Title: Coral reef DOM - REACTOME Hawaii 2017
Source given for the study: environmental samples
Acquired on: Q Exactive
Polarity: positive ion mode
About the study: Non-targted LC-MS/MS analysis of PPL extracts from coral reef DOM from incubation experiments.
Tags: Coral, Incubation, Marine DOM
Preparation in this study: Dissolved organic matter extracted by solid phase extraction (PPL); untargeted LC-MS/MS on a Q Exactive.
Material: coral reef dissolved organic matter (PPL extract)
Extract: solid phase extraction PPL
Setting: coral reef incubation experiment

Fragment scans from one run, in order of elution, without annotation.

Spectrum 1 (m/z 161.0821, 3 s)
strong, over 20%:
93.045 96.044 119.060 120.056 121.064 161.082
weak, up to 20%:
78.034 79.029 92.049 94.040 95.060 105.045 107.061 108.056 110.060 111.055 134.071 136.051

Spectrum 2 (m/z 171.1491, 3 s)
strong, over 20%:
89.071 171.149
weak, up to 20%:
83.086

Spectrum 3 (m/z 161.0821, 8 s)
strong, over 20%:
93.045 96.044 119.060 120.056 121.063 134.071 161.082
weak, up to 20%:
79.029 80.050 92.049 94.040 95.060 105.045 107.060 108.056 111.055 136.051 144.056

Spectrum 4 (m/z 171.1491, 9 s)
strong, over 20%:
89.071 171.149
weak, up to 20%:
83.086 90.959

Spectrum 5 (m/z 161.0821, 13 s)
strong, over 20%:
93.045 96.044 119.060 120.056 121.063 161.082
weak, up to 20%:
79.029 92.049 94.040 94.053 95.060 105.045 107.060 108.056 110.060 111.055 134.071 136.051

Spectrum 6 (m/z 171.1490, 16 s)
strong, over 20%:
89.071 171.149
weak, up to 20%:
83.086

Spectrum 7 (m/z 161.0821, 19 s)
strong, over 20%:
93.045 96.044 119.060 120.056 121.063 161.082
weak, up to 20%:
79.029 92.049 94.040 94.052 95.060 105.045 107.060 108.056 111.055 134.071 136.051 144.055

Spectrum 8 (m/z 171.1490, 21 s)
strong, over 20%:
89.071 171.149
weak, up to 20%:
83.086 97.101 107.086

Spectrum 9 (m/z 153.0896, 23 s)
strong, over 20%:
110.071
weak, up to 20%:
83.060 94.053 111.079 126.042 153.090

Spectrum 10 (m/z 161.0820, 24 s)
strong, over 20%:
93.045 96.044 119.060 120.056 121.063 161.082
weak, up to 20%:
79.029 92.049 94.040 94.053 95.060 105.045 107.060 108.055 111.055 134.071 136.051 144.055

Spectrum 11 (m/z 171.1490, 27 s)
strong, over 20%:
89.071 171.149
weak, up to 20%:
83.086 84.026 107.086

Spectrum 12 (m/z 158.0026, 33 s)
strong, over 20%:
97.008 106.992 125.002
weak, up to 20%:
78.997 158.003

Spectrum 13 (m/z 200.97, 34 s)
strong, over 20%:
84.960 134.999 162.994 190.989 200.973
weak, up to 20%:
102.970 116.988 134.963 144.983 153.009 162.958 172.978 190.953

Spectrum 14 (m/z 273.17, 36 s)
strong, over 20%:
90.977 273.167
weak, up to 20%:
80.948 82.945 96.922 98.919 204.957

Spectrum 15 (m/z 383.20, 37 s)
strong, over 20%:
80.948 164.920 383.204
weak, up to 20%:
82.945 138.906 196.865 198.862 222.879

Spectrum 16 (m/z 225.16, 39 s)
strong, over 20%:
123.080 133.065 151.075 162.091 164.108 164.920 180.102 194.118 207.150 208.133
weak, up to 20%:
84.081 102.091 105.070 128.951 135.044 149.060 163.075 193.103

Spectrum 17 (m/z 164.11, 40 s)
strong, over 20%:
91.054 119.049 137.060 164.107
weak, up to 20%:
104.058 105.070 106.073 121.065 144.041

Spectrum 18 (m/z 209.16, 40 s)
strong, over 20%:
106.073 134.068 151.075 152.079
weak, up to 20%:
79.054 80.058 91.054 92.057 104.057 105.070 133.065 163.075 164.079 164.107 166.094 178.123 182.089

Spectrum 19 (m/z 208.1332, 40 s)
strong, over 20%:
105.070 133.065 151.075 208.133
weak, up to 20%:
79.054 91.054 103.054 163.075 165.091

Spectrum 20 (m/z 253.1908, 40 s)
strong, over 20%:
208.133
weak, up to 20%:
105.070 133.065 151.075 163.075 221.165

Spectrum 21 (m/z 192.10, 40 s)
strong, over 20%:
119.049 147.044 149.060 165.055 192.102
weak, up to 20%:
88.076 91.054 93.070 119.994 121.065 133.065 174.112

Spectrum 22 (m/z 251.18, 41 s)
strong, over 20%:
163.075 206.118
weak, up to 20%:
133.065 135.080 149.060 176.107 181.086 206.151 219.149

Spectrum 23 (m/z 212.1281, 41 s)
strong, over 20%:
149.060 194.117
weak, up to 20%:
121.065 167.070 212.128

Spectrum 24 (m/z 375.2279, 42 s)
strong, over 20%:
164.107 194.118 312.159 330.170
weak, up to 20%:
119.049 133.065 150.091 151.075 208.133 210.113 221.095 223.112 239.106 251.107 267.101 298.143 330.131 357.218

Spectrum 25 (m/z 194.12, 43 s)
strong, over 20%:
121.065 149.060 194.118
weak, up to 20%:
91.054 103.054 105.070 107.049 135.044 151.075 165.091 167.070 170.973

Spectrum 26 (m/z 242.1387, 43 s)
strong, over 20%:
121.065 149.060 167.070 179.070 192.102 224.128 242.138
weak, up to 20%:
120.958 147.044 168.966 196.959 197.081 210.112 214.970

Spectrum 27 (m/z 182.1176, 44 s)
strong, over 20%:
119.049 164.107
weak, up to 20%:
91.054 137.060 182.117

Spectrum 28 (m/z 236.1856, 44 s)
strong, over 20%:
102.091 236.186
weak, up to 20%:
84.045 84.081 120.102 126.055 138.055 218.102 218.175

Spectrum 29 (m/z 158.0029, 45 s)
strong, over 20%:
97.008 106.992 125.003
weak, up to 20%:
78.997 158.003

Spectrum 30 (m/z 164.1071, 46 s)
strong, over 20%:
91.054 119.049 137.060 164.107
weak, up to 20%:
121.065

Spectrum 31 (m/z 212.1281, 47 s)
strong, over 20%:
149.060 167.070 194.118
weak, up to 20%:
121.065 137.059 167.033 174.985 180.102 189.001 212.129

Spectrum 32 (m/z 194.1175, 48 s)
strong, over 20%:
121.065 149.060 194.118
weak, up to 20%:
91.054 93.070 95.049 103.054 105.070 107.049 133.065 151.075 167.070 176.107

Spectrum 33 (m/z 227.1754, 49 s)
strong, over 20%:
100.112 209.165 227.176
weak, up to 20%:
83.086 195.121

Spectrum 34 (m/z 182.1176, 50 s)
strong, over 20%:
119.049 164.107
weak, up to 20%:
91.054 137.060 182.117

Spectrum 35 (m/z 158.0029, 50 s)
strong, over 20%:
97.008 106.992 125.003
weak, up to 20%:
78.997 158.003

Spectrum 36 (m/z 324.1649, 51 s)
strong, over 20%:
87.044 130.086 146.081 160.097 306.154 324.167
weak, up to 20%:
84.044 85.029 88.076 98.060 112.051 121.028 131.070 144.102 181.050 274.128 288.145 292.138

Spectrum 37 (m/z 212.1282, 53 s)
strong, over 20%:
149.060 194.118
weak, up to 20%:
121.065 167.034 167.070 212.128

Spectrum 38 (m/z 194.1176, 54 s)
strong, over 20%:
121.065 149.060 194.118
weak, up to 20%:
91.054 103.054 105.070 107.049 108.081 127.039 133.065 135.044 151.075 167.070 176.107

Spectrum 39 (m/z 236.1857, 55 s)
strong, over 20%:
102.091 236.186
weak, up to 20%:
84.081 120.102 126.055 176.108 208.024 218.082 218.118 218.175

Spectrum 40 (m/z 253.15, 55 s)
strong, over 20%:
151.075 192.102 208.098 208.133
weak, up to 20%:
105.070 133.065 163.075 180.102 181.050 221.165 235.144

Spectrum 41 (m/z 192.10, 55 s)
strong, over 20%:
119.049 147.044 165.055 192.102
weak, up to 20%:
91.054 93.070 119.994 121.065 123.964 133.065 149.060 164.107

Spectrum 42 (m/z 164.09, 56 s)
strong, over 20%:
91.054 119.049 137.060 164.093
weak, up to 20%:
121.065

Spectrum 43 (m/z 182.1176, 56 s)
strong, over 20%:
119.049 164.107
weak, up to 20%:
91.054 137.060 182.117

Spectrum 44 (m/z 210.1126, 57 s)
strong, over 20%:
165.055 192.102
weak, up to 20%:
119.049 147.044 149.060 210.112

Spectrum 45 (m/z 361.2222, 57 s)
strong, over 20%:
129.018 185.081 194.118
weak, up to 20%:
111.008 139.002 157.013 298.144 316.155

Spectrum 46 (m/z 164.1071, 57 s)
strong, over 20%:
91.054 119.049 137.060 164.107
weak, up to 20%:
121.065

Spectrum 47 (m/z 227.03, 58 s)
strong, over 20%:
152.079 209.137
weak, up to 20%:
100.112 105.070 106.073 133.065 134.068 150.063 151.076 163.075 164.079 182.090 195.121 209.024 209.164

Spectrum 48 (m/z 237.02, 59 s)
strong, over 20%:
149.060 192.102 213.019 227.035 229.014
weak, up to 20%:
102.092 103.095 119.049 165.055 172.943 190.985 192.066 209.025 214.002 219.114 220.987 230.993 237.018

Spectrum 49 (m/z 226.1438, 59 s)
strong, over 20%:
151.075 208.133
weak, up to 20%:
91.054 103.054 105.070 133.065 149.060 163.075 181.086 194.118 226.144

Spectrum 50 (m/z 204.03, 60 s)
strong, over 20%:
181.011
weak, up to 20%:
153.016 171.026 173.006 182.990

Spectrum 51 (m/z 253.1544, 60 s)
strong, over 20%:
151.075 208.098 208.133 235.144
weak, up to 20%:
105.070 120.081 133.065 147.044 163.075 176.107 180.102 181.050 190.086 192.102 221.165 253.157

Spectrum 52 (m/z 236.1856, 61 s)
strong, over 20%:
102.091 236.186
weak, up to 20%:
84.081 86.097 87.044 120.102 139.075 160.133 176.107 191.051 194.942 218.101 218.119 218.176

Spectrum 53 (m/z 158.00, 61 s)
strong, over 20%:
97.008 106.992 125.003
weak, up to 20%:
78.997 158.003

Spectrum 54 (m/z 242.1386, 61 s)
strong, over 20%:
121.065 149.060 167.070 179.070 192.102 224.128 242.138
weak, up to 20%:
93.070 119.050 168.138 196.960 197.080 210.113

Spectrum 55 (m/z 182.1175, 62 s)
strong, over 20%:
119.049 164.107
weak, up to 20%:
91.054 137.060 182.117

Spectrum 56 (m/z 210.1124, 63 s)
strong, over 20%:
165.055 192.102 210.112
weak, up to 20%:
119.049 147.044 149.060

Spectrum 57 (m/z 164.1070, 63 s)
strong, over 20%:
91.054 119.049 137.060 164.107
weak, up to 20%:
121.065

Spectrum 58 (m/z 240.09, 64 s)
strong, over 20%:
194.118 195.029 195.121 222.076 240.086
weak, up to 20%:
121.065 122.068 149.060 150.063 177.055 208.097 208.132 222.109 222.168

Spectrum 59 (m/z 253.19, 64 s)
strong, over 20%:
147.044 151.075 208.133 235.144
weak, up to 20%:
91.054 105.070 133.065 162.091 163.076 176.107 190.086 192.102 208.099 221.165

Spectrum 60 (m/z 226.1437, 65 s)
strong, over 20%:
151.075 208.133
weak, up to 20%:
91.054 105.070 133.065 163.075 181.086 194.118 226.144
